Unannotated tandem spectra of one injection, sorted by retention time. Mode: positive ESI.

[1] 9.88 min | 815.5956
815.5969 100
283.2764 1
795.3114 1
795.5673 1
447.3148 1
813.5759 1
795.8166 1
505.3570 1
563.4009 1
621.4444 1
389.2677 1
795.0613 1
679.4886 1
813.8217 1
737.5321 1

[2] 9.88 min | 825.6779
825.6785 100
823.2648 21
823.5994 17
822.9302 16
823.9344 9
806.3203 1
806.5681 1
824.0852 1
822.5861 1
283.2773 1
806.8207 1
284.2818 1
806.0657 1

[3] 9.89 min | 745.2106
745.2124 100
725.5220 34
725.7648 30
726.0151 29
725.8644 18
726.2680 16
726.1992 15
726.5228 13
743.5153 9
714.7615 5
729.5143 5
741.5227 4
732.1089 4
726.7677 4
729.2648 4
467.3291 4
525.3754 4
496.3511 4
731.7065 4
743.3190 3
117.0968 3
714.5031 3
715.0098 3
729.7729 3
438.3064 3
729.0173 3
737.5277 3
726.8624 3

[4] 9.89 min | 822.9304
822.9305 100
283.2768 48
820.8301 18
821.0807 17
821.3322 14
820.5796 14
284.2814 11
819.5742 7
819.9603 6
819.7630 6
806.5690 6
820.7205 6
806.3173 6
806.8211 5
820.3584 4
820.1695 4
806.0667 3
774.5652 3
818.9225 3
819.2486 3
807.0714 3
820.0710 2
803.5880 2
774.2283 2
820.9087 2
820.9786 2

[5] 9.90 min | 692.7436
692.7443 100
689.2369 6
689.4928 4
689.7387 3
676.2755 3
678.8719 2
679.0791 2
690.5010 2
678.6724 2
679.2731 2
688.9907 2
689.9965 2
690.8719 2
691.0847 2
496.3515 2
676.0775 2

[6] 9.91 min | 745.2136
745.2124 100
725.7659 28
725.5201 27
726.0147 23
726.2651 15
725.8645 15
726.5206 11
726.1981 10
743.5265 8
741.5284 5
729.2692 4
714.7620 4
467.3289 4
729.5225 4
729.0182 4
743.3168 3
438.3067 3
714.5035 3
726.7656 3
743.7129 3
731.9044 3
715.0052 3
496.3505 3
409.2851 3
742.5291 2
554.3982 2
525.3746 2
741.8690 2
505.3551 2

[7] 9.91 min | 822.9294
822.9304 100
283.2775 49
820.8281 21
821.0789 19
820.5766 16
821.3340 15
284.2804 10
806.3210 7
806.5682 7
819.5746 6
820.7286 6
819.9676 5
806.8214 5
819.7637 4
820.1705 4
820.3520 4
806.0704 3
807.0715 3
820.2524 2
819.2546 2
818.9221 2
774.5728 2
117.0963 2
809.8251 2
820.0710 2

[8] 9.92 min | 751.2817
751.2841 100
748.0294 87
747.7787 76
748.2808 56
747.5281 38
748.5316 30
725.5297 24
725.8636 23
736.7728 23
737.0247 21
749.5245 19
726.1996 16
736.5211 16
748.7793 13
749.3173 12
737.2717 11
749.7209 10
714.7599 8
737.5240 8
726.5300 8
749.1201 7
749.0233 6
715.0135 5
726.8712 5
740.5154 4
715.2585 4
714.5083 4
740.7150 4

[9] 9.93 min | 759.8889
759.8885 100
740.2753 5
740.5275 5
758.3191 4
747.7798 3
740.0226 3
758.1236 3
740.7779 3
756.5329 3
741.0273 2
757.9273 2
758.0443 2
748.0280 2
725.7657 2
747.5312 2
737.5359 2
438.3081 2
496.3542 1
757.5317 1
756.2055 1
756.8671 1
725.5215 1
467.3306 1
505.3551 1
117.0971 1
748.2759 1
409.2875 1
525.3759 1

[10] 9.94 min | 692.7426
692.7439 100
689.4860 6
678.8753 4
689.2408 4
689.7320 3
679.4750 3
690.4919 3
690.6682 2
679.0770 2
690.8748 2
678.6745 2
681.4855 2
676.2714 2
467.3322 2
689.9842 2
676.0662 2
676.4707 2
447.3091 2

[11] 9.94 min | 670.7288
670.7289 100
667.4707 47
667.2259 32
667.7283 21
667.6624 14
667.9753 12
666.9753 9
667.8633 8
668.4706 7
656.2144 7
668.2252 7
655.9641 6
667.0660 6
656.4677 6
658.4686 4
667.7928 3
656.7158 3
658.6710 3
656.9729 3

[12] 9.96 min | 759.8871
759.8882 100
740.5251 6
740.2747 6
740.7768 4
758.1255 3
740.0214 3
758.3195 3
756.5377 3
747.7806 2
748.0312 2
747.5247 2
757.9234 2
117.0967 2
725.7635 2
756.2040 2
756.8662 2
496.3505 2
438.3087 2
737.5328 1
758.0322 1
409.2846 1
725.5119 1
447.3088 1
679.4851 1
389.2691 1
467.3293 1
726.0167 1
757.5314 1
380.2612 1
741.0288 1
749.3162 1

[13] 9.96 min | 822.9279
822.9304 100
283.2768 34
820.8283 26
821.0802 23
820.5773 19
821.3306 17
284.2800 7
806.3168 6
806.5724 5
819.9634 5
806.8234 5
819.5747 4
819.7662 4
820.1677 4
820.7282 4
806.0724 3
807.0688 3
820.3578 3
820.2527 3
820.0723 2
810.0690 2
819.2628 2
117.0967 2
818.9225 1
774.5654 1
811.1567 1
525.3725 1

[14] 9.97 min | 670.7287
670.7292 100
667.4679 39
667.2326 26
667.7257 18
667.6644 14
656.2201 8
667.8696 8
667.9754 7
656.4731 6
667.0631 6
666.9760 6
668.0641 5
658.4619 5
668.2340 5
655.9620 5
668.4744 4
656.7150 4
668.1491 4
667.8134 3

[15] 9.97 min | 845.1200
845.1201 100
842.8434 27
843.0938 23
842.5952 19
843.3454 18
843.5973 13
823.2654 10
823.5974 8
822.9322 7
823.9340 4
842.9389 4
831.8370 4
841.9480 4
842.2777 4
841.6285 4
843.2659 3
832.0856 3
828.5818 3
828.3370 2
832.3378 2
831.5800 2
828.8317 2
824.2654 2
828.0816 2
621.4471 1
737.5291 1
832.5844 1
117.0966 1
447.3141 1
815.5940 1
505.3547 1
563.3992 1
829.0853 1
175.1425 1

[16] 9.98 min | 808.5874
808.5878 100
806.5692 48
806.3184 48
806.0676 31
806.8186 29
807.0710 20
795.3129 8
795.5627 7
805.5663 6
795.8141 5
805.8163 5
795.0611 4
773.5447 4
773.2975 4
804.9066 4
759.8864 4
773.0515 3
805.1556 3
805.2437 3
773.7994 3
804.5914 3
759.5427 2
804.9642 2
760.2196 2
805.3649 2
806.9052 2
805.9294 2
796.0609 2
796.5703 2
793.3555 2

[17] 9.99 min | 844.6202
844.6201 100
843.0963 16
842.8457 15
842.5967 11
823.2654 7
823.5992 5
822.9321 5
841.9503 3
841.6353 2
842.2787 2
832.0911 2
823.9325 2
828.5827 2
831.8411 2
842.9385 2
828.3416 1
117.0972 1
832.3425 1
828.8358 1
831.5858 1
737.5323 1
824.2697 1
563.3999 1
447.3135 1
621.4470 1
828.0800 1
841.2747 1
679.4891 1
505.3568 1
389.2677 1
829.0842 1
186.1351 1
175.1427 1
157.1306 1

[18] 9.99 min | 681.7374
681.7383 100
679.0757 23
678.8729 22
679.2764 16
679.4763 14
678.6771 13
365.1531 10
678.4825 7
678.2324 5
679.6777 5
337.1219 5
678.9748 3
667.4693 2
667.2646 2
366.1579 2
670.4747 2
679.8593 2
670.0703 2
679.9767 2
679.5541 2
617.5386 2
678.1419 2
670.2704 2
505.3519 2
519.3569 1

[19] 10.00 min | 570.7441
570.7457 100
563.4014 1
447.3121 1
567.8180 1
117.1022 1
568.5209 1
365.1541 1
389.2666 1
331.2251 1
568.3272 1

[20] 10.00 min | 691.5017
691.5044 100
688.0818 93
687.8806 66
688.2848 59
688.4834 41
678.8735 29
670.9836 22
679.0704 22
689.7431 21
689.4881 20
688.9888 20
678.6768 19
689.2331 17
687.6752 16
689.9868 16
671.2357 15
679.4771 14
688.6769 13
676.0725 13
679.2725 13
467.3314 11
688.1547 11
688.7208 10

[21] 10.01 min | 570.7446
570.7457 100
389.2709 1
447.3132 1
505.3538 1
365.1526 1
409.2850 1

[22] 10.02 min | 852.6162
852.6177 100
850.6000 13
832.0900 12
850.3500 11
850.0963 11
832.3412 9
831.8370 8
850.8499 8
851.1006 5
832.5930 5
849.6005 4
849.2690 3
157.1308 3
831.5877 3
175.1411 3
117.0980 3
839.3450 3
832.8384 2
795.5766 2
820.8325 2
808.5875 2
850.2573 2
505.3564 2
821.0820 2
839.5862 2
837.5759 2
409.2866 2
848.6042 2

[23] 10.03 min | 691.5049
691.5057 100
687.8807 75
688.2868 55
688.0815 55
688.4871 43
670.9814 32
689.2449 29
688.9906 29
689.4863 26
679.0729 26
671.2315 21
678.6772 21
689.7328 17
496.3527 15
678.8779 15
688.6834 15
687.6831 15
676.2768 14
671.4873 13
679.4930 12
676.0709 12
447.3131 11
554.3992 11

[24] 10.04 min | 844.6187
844.6190 100
842.8447 6
843.0947 5
842.5945 4
823.2653 2
823.6025 2
822.9318 2
841.9501 1
842.2840 1
831.8389 1
841.6239 1
842.9366 1
621.4448 1
563.4011 1
447.3141 1
679.4898 1
505.3556 1
737.5344 1
175.1418 1
389.2693 1
828.5822 1
832.0892 1
823.9382 1

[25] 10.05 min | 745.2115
745.2128 100
725.7665 8
726.0154 8
743.5211 7
725.5179 6
743.3178 5
729.2700 5
726.2702 4
729.5211 3
743.1185 3
726.5178 3
741.5269 3
729.0162 3
525.3738 2
729.7711 2
438.3085 2
725.8635 2
496.3521 2
737.5294 2
554.3982 2
742.5267 2
447.3154 1
117.0972 1
409.2875 1
467.8349 1
726.1971 1
621.4464 1
467.3302 1
742.2025 1
525.8788 1

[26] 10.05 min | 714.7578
714.7568 100
643.5555 10
711.4999 8
644.5590 6
712.4971 5
711.6972 4
438.3109 3
496.3517 3
467.3300 3
554.3968 3
711.2897 3
711.2577 3
681.4792 2
703.4975 2
712.8428 2
681.9872 2
712.1752 2
711.7513 2
711.9930 2
525.3695 2
711.8386 2
681.7335 2
380.2629 2
409.2847 2

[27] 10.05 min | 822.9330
822.9306 100
820.8293 34
821.0810 33
283.2776 32
821.3306 25
820.5791 23
284.2798 6
806.5708 5
806.3166 5
820.7254 4
819.9639 4
819.9193 4
806.8196 4
819.5789 4
819.7643 3
820.1606 3
809.8219 3
820.3438 3
820.2533 2
810.0752 2
806.0632 2
810.3237 2
820.9252 2
807.0676 2
820.0731 2
117.0962 2
809.5747 2
795.5783 2

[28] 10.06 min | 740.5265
740.5280 100
737.0242 50
737.2740 38
736.7728 32
737.5259 28
726.0143 14
725.7656 13
725.5137 11
737.7734 11
738.0194 8
726.2717 8
467.3294 8
438.3086 7
409.2869 6
738.5190 6
525.3740 6
496.3503 5
726.5157 5
703.7521 5
704.0037 5
736.5197 4
447.3125 4
117.0968 4
703.5039 4
467.8333 4
563.3958 4
505.3558 4
679.4882 4
554.3938 3

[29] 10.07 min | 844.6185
844.6193 100
843.0950 5
842.8439 5
842.5953 3
823.2634 2
822.9301 1
823.5988 1
841.6247 1
842.2797 1
563.4014 1
841.9509 1
505.3561 1
679.4908 1
621.4437 1
823.9339 1
447.3120 1
737.5302 1
842.9357 1
832.0884 1
117.0972 1
831.8362 1

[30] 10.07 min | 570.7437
570.7444 100
447.3169 1
389.2691 1
563.4015 1
505.3618 1

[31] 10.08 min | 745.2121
745.2130 100
743.5190 6
725.7639 6
726.0166 5
743.3188 5
725.5128 4
729.5205 4
729.2699 4
726.2678 3
729.0189 3
743.1218 2
726.5148 2
741.5287 2
496.3542 2
725.8647 2
467.3320 2
438.3089 2
729.7686 2
467.8311 1
742.5353 1
737.5331 1
730.0206 1
679.4891 1
525.3713 1
741.8643 1
380.2637 1
409.2845 1

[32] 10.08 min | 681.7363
681.7364 100
678.8741 22
679.0757 20
679.2758 15
678.6730 13
679.4775 12
365.1534 7
679.6802 5
337.1203 4
678.2341 3
678.4810 3
678.9763 3
670.0656 3
679.9723 3
670.2707 2
366.1583 2
438.3078 2
389.2699 2
621.4371 2
679.8793 2
467.3362 2
669.8707 2
667.4705 2
496.3535 2

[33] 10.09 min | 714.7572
714.7584 100
643.5563 9
711.4975 7
644.5555 6
712.5060 4
496.3533 3
711.7017 3
711.2988 3
409.2871 3
467.3299 3
712.2483 3
681.7358 3
712.1761 3
525.3706 3
705.4935 3
711.2515 2
554.3953 2
438.3088 2
679.4850 2
711.7510 2
712.0049 2
467.8365 2
705.2960 2
711.0925 2
711.8947 2
389.2659 2
681.4897 2
712.8426 2

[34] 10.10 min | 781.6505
781.6500 100
759.8871 6
762.2907 5
759.5524 5
760.2226 4
762.0364 4
762.5413 4
778.5458 3
778.7428 3
762.7919 3
778.9371 3
760.5573 2
779.5659 2
779.2258 2
763.0431 2
643.5522 2
778.3362 2
779.1427 1
779.8964 1
778.2338 1
779.3411 1
769.7325 1
760.8884 1
780.0511 1
751.2862 1
769.5322 1
769.9350 1
644.5590 1
751.5314 1
763.2869 1
117.0962 1

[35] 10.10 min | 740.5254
740.5280 100
737.0239 36
737.2736 30
736.7717 26
737.5266 22
725.7633 11
726.0141 10
725.5150 7
737.7741 7
467.3305 7
726.2690 7
438.3065 6
447.3132 6
738.5185 5
738.0225 5
409.2860 5
496.3508 5
525.3748 5
554.3998 4
704.0023 4
736.5233 4
505.3528 4
679.4868 4
703.7554 4
389.2668 4

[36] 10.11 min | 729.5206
726.0159 100
729.5198 98
726.2684 78
726.5235 62
725.8638 61
725.7661 59
726.1971 55
714.7585 26
715.0090 21
714.5068 20
726.7659 20
715.2567 14
725.5229 14
726.8636 14
726.1004 10
727.0182 9
727.5193 8
727.1906 8
715.5054 6
714.2930 6
692.7407 5
693.2507 4
714.0946 4
692.4905 4
727.2677 4
726.7007 4
692.9860 3

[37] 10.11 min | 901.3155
901.3155 100
897.7289 7
897.8751 5
897.6314 5
898.6312 5
898.1304 5
897.9669 4
898.3830 3
898.3206 3
899.6341 3
898.7213 2
157.1298 2
897.3041 2
898.9598 2
899.7106 2
886.6235 2
852.6149 2
852.9484 2
899.2990 2
175.1400 1
883.3713 1
898.8809 1
887.1185 1
883.6251 1
865.1041 1
115.0821 1
899.0110 1
99.0856 1
844.6159 1
864.8622 1
887.3722 1

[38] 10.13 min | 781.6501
781.6511 100
759.8902 3
759.5559 3
762.2905 3
762.5419 2
778.5497 2
760.2234 2
778.7410 2
778.9019 2
762.0388 2
762.7941 2
779.5640 1
779.2311 1
763.0427 1
760.5565 1
778.3401 1
643.5546 1
779.1411 1
778.2292 1
779.3477 1
779.9023 1
751.5322 1

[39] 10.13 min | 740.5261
740.5284 100
737.0253 27
737.2736 25
736.7742 19
737.5274 16
725.5109 9
726.0193 9
725.7650 9
738.5232 7
737.7679 6
467.3309 6
438.3078 6
726.2664 6
525.3748 5
380.2643 5
738.0250 5
496.3523 5
679.4868 4
409.2849 4
554.4006 4
389.2679 4
736.5256 4
467.8308 3
505.3569 3
703.7505 3
438.8076 3
703.4990 3

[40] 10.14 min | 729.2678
729.2689 100
726.0172 89
725.7661 80
726.2673 54
725.5209 53
725.8652 49
726.5231 45
726.2008 44
714.7560 22
715.0064 18
714.5076 15
726.1080 14
726.7670 14
726.8605 12
715.2610 10
727.5137 6
727.0176 5
692.7483 5
715.5099 5
727.1901 5
692.9937 5
714.0993 4
714.3038 3
727.2687 3
693.4957 3

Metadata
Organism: Homo sapiens
Mass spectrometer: impact
Sample: method: C18 RP-UHPLC, positive mode, Bruker Maxis Impact; material: Urine
Data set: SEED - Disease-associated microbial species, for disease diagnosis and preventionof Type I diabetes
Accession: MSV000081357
